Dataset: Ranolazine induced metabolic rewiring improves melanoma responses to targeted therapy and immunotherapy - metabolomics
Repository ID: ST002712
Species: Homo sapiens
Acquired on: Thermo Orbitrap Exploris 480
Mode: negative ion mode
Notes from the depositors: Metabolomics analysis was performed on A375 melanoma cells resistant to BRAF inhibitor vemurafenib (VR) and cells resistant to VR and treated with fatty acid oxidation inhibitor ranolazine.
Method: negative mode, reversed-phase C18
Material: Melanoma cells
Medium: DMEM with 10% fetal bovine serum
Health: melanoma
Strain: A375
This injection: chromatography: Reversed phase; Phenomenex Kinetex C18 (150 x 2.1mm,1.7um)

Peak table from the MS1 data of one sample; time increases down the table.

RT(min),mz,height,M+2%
1.96,279.164,5.0e5,-
1.96,522.284,3.6e5,-
1.96,477.177,3.0e5,-
1.96,447.144,1.2e5,-
1.96,622.308,7.2e4,-
1.96,397.187,6.3e4,-
1.96,77.792,5.5e4,-
1.96,301.202,5.4e4,-
1.97,160.936,4.3e5,-
1.97,597.305,4.1e5,-
1.97,323.169,1.9e5,-
1.97,413.182,1.0e5,-
1.97,369.127,9.9e4,-
1.97,477.234,5.3e4,-
1.97,243.160,5.5e5,-
1.97,359.171,4.5e5,-
1.97,253.145,3.5e5,-
1.97,331.176,2.4e5,-
1.97,138.020,2.4e5,-
1.97,209.155,1.2e5,-
1.97,333.192,1.2e5,-
1.97,279.124,1.0e5,-
1.97,404.310,7.1e4,-
1.97,251.113,5.6e4,-
1.97,385.187,1.9e5,-
1.97,401.218,1.9e5,-
1.97,287.186,1.7e5,-
1.97,305.216,1.5e5,-
1.97,211.134,1.4e5,-
1.97,343.212,1.3e5,-
1.97,399.203,1.2e5,-
1.97,405.213,1.1e5,-
1.97,359.207,1.1e5,-
1.97,347.208,1.1e5,-
1.97,447.224,1.0e5,-
1.97,399.166,9.2e4,-
1.97,435.278,9.0e4,-
1.97,270.208,7.6e4,-
1.97,323.150,6.6e4,-
1.98,415.198,2.6e5,-
1.98,271.155,2.0e5,-
1.98,185.155,1.4e5,-
1.98,585.304,1.3e5,-
1.98,100.934,1.0e5,-
1.98,392.309,9.8e4,-
1.98,369.192,9.1e4,-
1.98,359.262,8.5e4,-
1.98,390.185,8.0e4,-
1.98,346.159,7.6e4,-
1.98,761.954,7.3e4,-
1.98,269.249,6.3e4,-
1.98,393.172,5.5e5,-
1.98,401.182,2.7e5,-
1.98,433.208,2.4e5,-
1.98,150.002,2.1e5,-
1.98,256.236,2.1e5,-
1.98,461.159,1.5e5,-
1.98,337.185,1.3e5,-
1.98,159.939,1.2e5,-
1.98,475.174,1.2e5,-
1.98,345.192,1.1e5,-
1.98,383.143,1.1e5,-
1.98,158.939,1.0e5,-
1.98,471.224,8.5e4,-
1.98,297.171,8.1e4,-
1.98,435.242,7.6e4,-
1.98,180.924,7.0e4,-
1.98,99.009,6.7e4,-
1.98,433.263,5.7e4,-
1.99,397.227,7.6e5,-
1.99,377.290,3.3e5,-
1.99,299.114,3.0e5,-
1.99,602.327,1.6e5,-
1.99,211.127,1.4e5,-
1.99,655.385,1.1e5,-
1.99,273.075,1.1e5,-
1.99,329.288,9.8e4,-
1.99,373.242,9.8e4,-
1.99,463.307,9.5e4,-
1.99,445.372,9.0e4,-
1.99,529.147,7.5e4,-
1.99,399.239,7.1e4,-
1.99,201.906,7.1e4,-
1.99,373.129,5.8e4,-
1.99,186.114,5.5e4,-
1.99,365.265,4.1e5,-
1.99,441.253,3.6e5,-
1.99,419.135,1.9e5,-
1.99,329.234,1.6e5,-
1.99,355.176,1.1e5,-
1.99,784.513,1.0e5,-
1.99,419.247,9.8e4,-
1.99,426.187,6.6e4,-
1.99,97.066,5.2e4,-
2.00,482.255,3.0e5,-
2.00,419.192,2.9e5,-
2.00,341.174,2.8e5,-
2.00,433.151,2.7e5,-
2.00,255.160,2.2e5,-
2.00,429.213,1.7e5,-
2.00,808.512,1.5e5,-
2.00,782.496,1.4e5,-
2.00,813.549,1.3e5,-
2.00,343.171,1.3e5,-
2.00,367.262,1.3e5,-
2.00,641.370,1.2e5,-
2.00,390.295,1.1e5,-
2.00,424.273,1.0e5,-
2.00,119.947,1.0e5,-
2.00,856.511,8.6e4,-
2.00,269.212,8.4e4,-
2.00,404.255,7.4e4,-
2.00,487.255,7.2e4,-
2.00,481.246,7.1e4,-
2.00,832.513,6.6e4,-
2.00,419.152,7.5e5,-
2.00,299.186,5.6e5,-
2.00,509.289,3.9e5,-
2.00,329.197,3.9e5,-
2.00,177.092,3.4e5,-
2.00,271.191,1.9e5,-
2.00,811.532,1.9e5,-
2.00,470.243,1.6e5,-
2.00,438.253,1.4e5,-
2.00,405.304,1.3e5,-
2.00,407.283,1.2e5,-
2.00,473.239,1.1e5,-
2.00,430.181,9.6e4,-
2.00,343.231,8.4e4,-
2.00,889.581,8.1e4,-
2.01,215.165,6.7e5,-
2.01,388.253,5.2e5,-
2.01,407.187,4.2e5,-
2.01,485.280,1.8e5,-
2.01,323.190,1.8e5,-
2.01,389.237,1.6e5,-
2.01,251.093,7.4e5,-
2.01,571.291,5.4e5,-
2.01,265.148,5.0e5,-
2.01,104.540,4.4e5,-
2.01,421.263,3.2e5,-
2.01,415.234,6.9e5,-
2.01,930.475,5.9e5,-
2.01,104.288,4.4e5,-
2.01,775.908,4.2e5,-
2.01,775.532,4.0e5,-
2.01,447.167,3.7e5,-
2.01,916.965,3.3e5,-
2.01,455.268,2.8e5,-
2.01,751.253,2.6e5,-
2.01,118.927,2.3e5,-
2.02,418.174,7.1e5,-
2.02,357.123,6.0e5,-
2.02,443.195,4.8e5,-
2.02,309.171,4.6e5,-
2.02,366.163,4.5e5,-
2.02,613.374,4.4e5,-
2.02,554.346,3.1e5,-
2.02,917.468,7.5e5,-
2.02,729.385,4.4e5,-
2.02,115.040,4.4e5,-
2.02,357.247,3.7e5,-
2.02,705.296,3.4e5,-
2.02,311.117,2.9e5,-
2.02,457.059,2.1e5,-
2.03,774.529,6.8e5,-
2.03,353.216,6.3e5,-
2.03,863.565,5.4e5,-
2.03,367.161,3.2e5,-
2.03,375.257,3.2e5,-
2.03,407.284,2.8e5,-
2.03,173.046,2.8e5,-
2.03,128.010,2.8e5,-
2.03,425.258,4.4e5,-
2.03,351.221,4.1e5,-
2.03,482.756,2.3e5,-
2.03,143.071,1.8e5,-
2.04,747.519,5.7e5,-
2.04,444.245,4.1e5,-
2.04,270.208,2.9e5,-
2.04,411.234,2.4e5,-
2.04,421.148,6.3e5,-
2.04,471.264,5.1e5,-
2.04,469.283,3.6e5,-
2.04,236.105,3.1e5,-
2.04,285.171,3.0e5,-
2.04,889.581,2.7e5,-
2.04,430.182,2.3e5,-
2.04,313.202,2.0e5,-
2.04,444.142,1.2e5,-
2.05,366.222,5.9e5,-
2.05,489.278,5.4e5,-
2.05,146.966,4.6e5,-
2.05,808.513,2.9e5,-
2.05,864.569,2.8e5,-
2.05,447.173,1.6e5,-
2.05,450.257,1.5e5,-
2.05,183.103,9.1e4,-
2.05,357.134,4.9e5,-
2.05,438.253,2.7e5,-
